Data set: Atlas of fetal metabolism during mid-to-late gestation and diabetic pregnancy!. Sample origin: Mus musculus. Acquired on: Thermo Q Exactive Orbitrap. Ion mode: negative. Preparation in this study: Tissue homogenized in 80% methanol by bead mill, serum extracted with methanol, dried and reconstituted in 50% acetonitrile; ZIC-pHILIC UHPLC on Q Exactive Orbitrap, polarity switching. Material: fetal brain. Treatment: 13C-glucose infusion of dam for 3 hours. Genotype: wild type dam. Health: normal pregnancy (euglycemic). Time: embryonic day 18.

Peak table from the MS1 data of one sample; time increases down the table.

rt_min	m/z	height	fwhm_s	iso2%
14.06	218.8975	1.0e4	32	-
14.12	362.8213	4.4e4	29	-
14.12	184.9519	2.1e4	114	-
14.12	320.8615	1.4e4	21	-
14.12	360.8258	1.2e4	32	-
14.12	356.8135	1.1e4	14	-
14.12	356.8040	1.1e4	21	-
14.18	182.9305	4.1e4	39	-
14.24	182.8981	9.5e4	50	-
14.24	184.9859	2.4e4	21	-
14.24	172.9161	2.2e4	191	-
14.24	184.9369	1.5e4	96	-
14.30	182.9879	7.3e4	36	-
14.30	184.8920	3.0e4	53	-
14.30	184.9313	2.3e4	82	-
14.30	305.9938	1.8e4	173	-
14.36	238.9478	1.2e4	201	-
14.42	148.9605	2.9e4	187	-
14.42	174.9401	1.3e4	184	-
14.42	75.9932	1.1e4	205	-
14.48	134.9596	5.2e4	245	-
14.48	141.9650	1.8e4	219	-
14.48	156.9384	1.4e4	180	-
14.54	172.9755	1.7e4	184	-
14.54	420.8055	1.5e4	21	-
14.60	398.8234	7.9e4	25	-
14.60	185.0283	2.5e4	14	-
14.60	209.8922	1.7e4	18	-
14.60	190.9178	1.7e4	197	-
14.60	198.9078	1.5e4	21	-
14.66	272.9161	1.1e4	117	-
14.72	182.9974	2.5e4	103	-
14.72	256.8900	2.0e4	198	-
14.72	270.8924	1.3e4	135	-
14.72	372.9140	1.0e4	156	-
14.78	182.9350	8.1e4	68	-
14.78	252.9434	2.1e4	156	-
14.78	150.9367	1.8e4	187	-
14.78	313.9303	1.6e4	117	-
14.84	235.9528	7.6e4	125	-
14.84	94.9690	1.9e4	110	-
14.84	348.8605	1.3e4	106	-
14.84	430.8722	1.2e4	177	-
14.89	212.9495	1.5e4	160	-
14.89	312.9097	1.2e4	107	-
14.95	183.0296	7.6e4	28	-
14.95	329.9238	3.1e4	163	-
14.95	330.9212	1.9e4	142	-
14.95	276.9257	1.1e4	110	-
15.01	105.9345	3.3e4	89	-
15.07	123.9451	2.5e4	28	-
15.13	392.8626	4.5e4	156	-
15.13	372.8755	2.0e4	167	-
15.13	232.9362	1.3e4	145	-
15.13	416.8324	1.3e4	49	-
15.13	76.9899	1.3e4	225	-
15.13	330.8591	1.1e4	96	-
15.19	354.9033	1.1e4	139	-
15.25	314.8854	9.7e4	174	-
15.25	154.9584	4.5e4	181	-
15.25	332.8956	4.3e4	160	-
15.25	251.9466	2.4e4	174	-
15.25	234.9318	1.7e4	202	-
15.31	172.9691	1.9e5	188	-
15.31	414.8443	2.9e4	181	-
15.31	154.9709	1.8e4	138	-
15.31	316.8814	1.4e4	106	-
15.31	198.9485	1.3e4	142	-
15.31	232.9488	1.1e4	95	-
15.31	328.8868	1.1e4	124	-
15.36	168.9599	2.1e4	156	-
15.36	315.8849	1.7e4	166	-
15.36	255.9180	1.5e4	145	-
15.36	152.9823	1.4e4	170	-
15.36	388.8534	1.3e4	103	-
15.36	350.8937	1.2e4	163	-
15.36	320.8954	1.2e4	42	-
15.42	156.9418	1.9e5	222	-
15.42	238.8894	2.2e4	53	-
15.42	129.0373	1.2e4	95	-
15.48	182.9365	7.2e4	25	-
15.48	183.0268	6.8e4	63	-
15.54	173.9688	1.1e4	159	-
15.54	94.9760	1.1e4	49	-
15.60	498.8264	1.2e4	106	-
15.66	254.9185	1.4e5	177	-
15.66	182.9910	7.4e4	39	-
15.66	336.8673	3.3e4	145	-
15.66	238.8908	1.8e4	49	-
15.66	394.8592	1.3e4	163	-
15.66	256.9154	1.3e4	145	-
15.66	360.8871	1.0e4	70	-
15.66	415.8436	1.0e4	95	-
15.72	354.8779	6.4e4	127	-
15.72	182.9304	4.7e4	35	-
15.72	185.0281	2.6e4	67	-
15.72	280.9047	2.3e4	205	-
15.72	95.0044	1.6e4	35	-
15.72	436.8255	1.6e4	56	-
15.77	180.9570	1.2e5	208	-
15.77	520.8086	1.5e4	98	-
15.83	320.8902	1.7e4	77	-
15.83	316.0441	1.1e4	202	-
15.83	420.8495	1.0e4	88	-
15.89	194.9513	1.1e5	127	-
15.89	276.9007	2.7e4	74	-
15.89	206.9365	2.5e4	191	-
15.89	300.9036	1.7e4	56	-
15.95	222.9142	1.4e5	202	-
15.95	294.9109	4.0e4	95	-
15.95	290.0287	3.8e4	215	-
15.95	323.8735	1.8e4	35	-
15.95	182.9814	1.4e4	88	-
15.95	235.9037	1.1e4	39	-
15.95	378.8572	1.0e4	21	-
15.95	137.0343	1.0e4	219	-
16.01	184.9519	2.2e4	127	-
16.01	227.9151	1.5e4	49	-
16.01	346.8763	1.2e4	120	-
16.01	118.0077	1.2e4	177	-
16.01	192.9749	1.1e4	145	-
16.07	189.9576	1.8e4	202	-
16.07	344.8521	1.6e4	60	-
16.07	320.8646	1.3e4	60	-
16.13	376.8598	4.5e4	74	-
16.13	114.9502	2.4e4	296	-
16.13	272.0182	2.2e4	215	-
16.13	410.8232	1.6e4	42	-
16.13	442.8306	1.4e4	46	-
16.13	258.9472	1.3e4	53	-
16.18	262.9074	5.6e4	49	-
16.18	312.0106	5.2e4	74	-
16.18	224.9148	4.9e4	63	-
16.18	234.9441	4.4e4	56	-
16.18	306.8966	4.1e4	67	-
16.18	288.8860	4.0e4	46	-
16.18	184.8926	3.3e4	129	-
16.18	342.8722	2.7e4	42	-
16.18	460.8413	2.5e4	63	-
16.18	332.8728	1.9e4	32	-
16.18	386.8616	1.7e4	35	-
16.18	224.9469	1.5e4	70	-
16.18	181.9576	1.4e4	195	-
16.18	206.9104	1.2e4	49	-
16.18	386.8461	1.1e4	32	-
16.18	542.7897	1.1e4	42	-
16.18	312.8753	1.0e4	32	-
16.24	246.9292	1.2e5	63	17
16.24	328.8782	8.9e4	49	-
16.24	312.9011	6.0e4	49	-
16.24	300.9159	3.7e4	35	-
16.24	377.9821	3.7e4	53	-
16.24	146.9646	3.5e4	42	-
16.24	260.9229	2.6e4	53	-
16.24	482.8248	2.3e4	38	-
16.24	426.8542	2.3e4	39	-
16.24	316.8924	2.2e4	39	-
16.24	286.9218	2.0e4	42	-
16.24	247.9113	1.6e4	42	-
16.24	330.9125	1.3e4	205	-
16.24	271.9074	1.1e4	28	-
16.30	266.9286	1.0e5	31	-
16.30	394.8493	6.9e4	32	-
16.30	434.8415	4.8e4	24	-
16.30	418.8654	4.3e4	17	-
16.30	352.8932	4.2e4	38	-
16.30	500.8121	3.8e4	17	-
16.30	264.9078	3.3e4	53	-
16.30	448.8356	3.2e4	24	-
16.30	378.8725	3.2e4	31	-
16.30	368.8674	3.1e4	14	-
16.30	370.8718	2.8e4	21	-
16.30	335.8823	2.6e4	14	-
16.30	239.9288	2.5e4	28	-
16.30	184.9516	2.2e4	38	-
16.30	318.8875	2.1e4	14	-
16.30	330.8802	1.9e4	24	-
16.30	300.8935	1.8e4	21	-
16.36	291.8946	9.5e4	21	-
16.36	372.8924	9.1e4	21	-
16.36	303.9016	8.0e4	21	-
16.36	364.8719	7.7e4	21	-
16.36	336.8878	7.2e4	21	-
16.36	332.9002	6.9e4	24	-
16.36	311.8904	6.8e4	17	-
16.36	250.9198	6.5e4	21	-
16.36	283.9058	4.6e4	17	-
16.36	306.9211	4.1e4	24	-
16.36	258.9086	3.6e4	17	-
16.36	371.8693	3.4e4	14	-
16.36	292.9088	2.8e4	38	-
16.36	432.8573	2.8e4	21	-
16.36	304.9008	2.2e4	14	-
16.36	238.9124	2.2e4	17	-
16.36	436.8435	1.9e4	17	-
16.36	331.8930	1.7e4	14	-
16.42	344.8760	8.9e4	21	-
16.42	356.8841	8.2e4	21	-
16.42	450.8407	7.8e4	20	-
16.42	397.8580	7.7e4	21	-
16.42	462.8480	6.9e4	17	-
16.42	409.8661	6.7e4	17	-
16.42	438.8639	6.3e4	24	-
16.42	417.8549	6.1e4	24	-
16.42	495.8338	5.4e4	20	-
16.42	384.8751	5.4e4	17	-
16.42	373.8842	5.3e4	24	-
16.42	389.8693	4.9e4	17	-
16.42	503.8224	4.7e4	24	-
16.42	523.8184	4.2e4	14	-
16.42	333.8979	4.1e4	20	-
16.42	470.8356	3.8e4	24	-
16.42	478.8562	3.7e4	21	-
16.42	101.9794	3.3e4	34	-
16.42	320.9023	3.1e4	14	-
16.42	406.8695	2.2e4	17	-
16.42	564.7908	2.1e4	24	-
16.47	484.8493	1.4e5	24	-
16.47	100.9725	1.0e5	10	-
16.47	182.9362	9.3e4	73	-
16.47	314.8990	9.3e4	21	-
16.47	368.3827	8.6e4	17	-
16.47	515.8298	6.2e4	17	-
16.47	366.8844	5.8e4	24	-
16.47	100.9801	5.8e4	14	-
16.47	505.8328	5.6e4	24	-
16.47	419.8654	5.3e4	17	-
16.47	452.8515	5.0e4	17	-
16.47	609.7876	4.7e4	24	-
16.47	556.8039	4.5e4	20	-
16.47	122.9500	4.1e4	21	-
16.47	399.8696	4.1e4	24	-
16.47	386.8797	4.0e4	21	-
16.47	548.8150	3.9e4	20	-
16.47	568.8120	3.8e4	20	-
16.47	485.8369	3.6e4	14	-
16.47	343.8957	3.2e4	24	-
16.47	472.8480	3.1e4	17	-
16.47	346.8870	2.8e4	21	-
16.47	576.8001	2.8e4	20	-
16.47	513.8201	2.6e4	17	-
16.47	122.9607	2.6e4	17	-
16.47	621.7877	2.1e4	17	-
16.47	293.9193	2.0e4	14	-
16.47	683.7686	1.9e4	14	-
16.47	379.8731	1.5e4	14	-
16.47	210.0796	1.5e4	21	-
16.53	685.7716	1.8e5	14	-
16.53	632.7898	1.6e5	17	-
16.53	771.7413	1.3e5	17	-
16.53	654.7851	1.3e5	17	-
16.53	738.7547	1.2e5	14	-
16.53	378.8849	9.3e4	27	-
16.53	453.8489	8.8e4	21	-
16.53	100.9582	8.5e4	34	-
16.53	526.8266	8.4e4	21	-
16.53	791.7372	8.3e4	14	-
16.53	348.3867	8.2e4	21	-
16.53	401.3686	7.9e4	21	-
16.53	601.8017	7.9e4	17	-
16.53	268.9238	7.8e4	31	-
16.53	908.7051	7.6e4	21	-
16.53	707.7670	6.8e4	17	-
16.53	844.7218	5.8e4	14	-
16.53	760.7491	5.8e4	14	-
16.53	802.7394	5.7e4	17	-
16.53	696.7752	5.6e4	14	-
16.53	652.7879	5.4e4	21	-
16.53	613.2965	5.4e4	14	-
16.53	538.8194	5.0e4	20	-
16.53	749.7582	4.9e4	14	-
16.53	754.0799	4.4e4	14	-
16.53	877.7036	4.3e4	14	-
16.53	558.8153	4.3e4	17	-
16.53	715.7523	3.8e4	21	-
16.53	560.3148	3.7e4	14	-
16.53	580.3099	3.5e4	14	-
16.53	590.8139	3.5e4	14	-
16.53	295.4046	3.3e4	14	-
16.53	732.0900	3.3e4	14	-
16.53	768.7361	3.1e4	17	-
16.53	719.2612	3.1e4	17	-
16.53	686.2745	2.9e4	14	-
16.53	788.7353	2.7e4	14	-
16.53	611.7975	2.6e4	14	-
16.53	114.9999	2.5e4	65	-
16.53	91.6375	2.3e4	14	-
16.53	566.8027	2.1e4	14	-
16.53	156.1016	1.5e4	58	-
16.59	101.0107	1.6e5	27	-
16.59	100.9958	1.6e5	24	-
16.59	122.9817	9.2e4	21	-
16.59	182.9375	8.5e4	28	-
16.59	182.9905	8.2e4	28	-
16.59	662.7717	7.3e4	21	-
16.59	746.7440	6.4e4	17	-
16.59	356.9030	5.0e4	31	-
16.59	246.9417	4.8e4	28	-
16.59	178.9743	4.4e4	59	-
16.59	188.9663	3.9e4	17	-
16.59	440.8849	3.7e4	24	-
16.59	228.9568	3.4e4	17	-
16.59	100.9900	3.1e4	24	-
16.59	905.6921	2.9e4	17	-
16.59	184.9885	2.9e4	31	-
16.59	821.7177	2.8e4	14	-
16.59	144.9929	2.6e4	21	-
16.59	140.9947	2.3e4	14	-
16.59	228.9692	2.2e4	21	-
16.59	810.7256	2.1e4	14	-
16.64	840.6972	1.7e5	14	-
16.64	96.9868	1.6e5	21	-
16.64	620.7817	1.3e5	17	-
16.64	673.7637	1.3e5	14	-
16.64	200.9563	1.3e5	70	-
16.64	567.7995	1.1e5	14	-
16.64	134.9841	1.0e5	52	-
16.64	693.7583	9.7e4	14	-
16.64	946.6613	9.6e4	17	-
16.64	726.7461	9.6e4	14	-
16.64	182.9873	9.5e4	27	-
16.64	779.7277	9.4e4	10	-
16.64	587.7951	9.1e4	14	-
16.64	277.9240	9.0e4	31	-
16.64	640.7765	8.7e4	14	-
16.64	160.9634	6.3e4	38	-
16.64	461.8360	5.6e4	21	-
16.64	124.0002	5.3e4	31	-
16.64	832.7096	5.1e4	14	-
16.64	237.9314	4.9e4	31	-
16.64	799.7248	4.7e4	14	-
16.64	409.3556	3.7e4	24	-
16.64	165.9720	3.5e4	21	-
16.64	924.6765	3.3e4	21	-
16.64	704.7624	3.2e4	21	-
16.64	84.9893	2.8e4	21	-
16.64	99.0051	2.2e4	41	-
16.70	522.8045	1.9e5	17	-
16.70	100.9568	1.5e5	24	-
16.70	734.7326	1.3e5	14	-
16.70	100.0002	1.2e5	27	-
16.70	562.7969	1.1e5	17	-
16.70	100.9877	1.0e5	24	-
16.70	383.8550	9.1e4	14	-
16.70	500.8233	9.0e4	14	-
16.70	100.9871	8.6e4	31	-
16.70	122.9296	8.6e4	21	-
16.70	122.9708	6.4e4	21	-
16.70	100.9703	4.8e4	31	-
16.70	147.9615	4.5e4	24	-
16.70	122.9698	4.2e4	31	-
16.70	187.9542	4.2e4	17	-
16.70	143.0311	3.4e4	37	-
16.70	167.0128	3.1e4	17	-
16.70	81.9896	3.1e4	34	-
16.70	122.9473	3.0e4	14	-
16.70	185.0327	2.8e4	17	-
16.70	122.9848	2.6e4	17	-
16.70	144.9274	2.4e4	24	-
16.70	100.9781	2.3e4	41	-
16.70	99.0412	2.2e4	21	-
16.76	538.7784	1.6e5	14	-
16.76	472.8069	1.3e5	14	-
16.76	516.7967	9.8e4	14	-
16.76	246.9033	9.1e4	17	-
16.76	328.8873	6.5e4	14	-
16.76	82.9733	5.9e4	34	-
16.76	312.8746	5.4e4	14	-
16.76	100.9978	4.8e4	24	-
16.76	101.0122	4.7e4	45	-
16.76	282.9024	2.0e4	14	-
16.82	222.9228	1.4e5	27	-
16.82	187.9332	1.2e5	21	-
16.82	178.9328	1.1e5	21	-
16.82	554.7521	1.1e5	14	-
16.82	488.7811	9.0e4	14	-
16.82	328.8485	7.3e4	14	-
16.82	388.8510	7.2e4	17	-
16.82	410.8329	6.7e4	14	-
16.82	266.9131	5.2e4	21	-
16.87	161.9562	1.4e5	31	-
16.87	426.8068	8.3e4	17	-
16.87	570.7261	8.0e4	14	-
16.87	138.8961	7.0e4	31	-
16.87	548.7449	6.9e4	17	-
16.87	586.7003	6.6e4	13	-
16.87	216.9299	5.6e4	38	-
16.87	384.8150	4.7e4	10	-
16.87	269.8794	4.3e4	24	-
16.87	306.8667	4.3e4	17	-
16.87	156.9071	3.7e4	38	-
16.87	182.8643	3.4e4	24	-
16.87	708.6399	3.4e4	31	-
16.87	163.9354	3.0e4	34	-
16.93	442.7809	1.3e5	45	-
16.93	404.8248	1.3e5	31	-
16.93	344.8223	1.1e5	34	-
16.93	244.9309	8.9e4	34	-
16.93	564.7187	8.9e4	17	-
16.93	158.9488	7.8e4	27	-
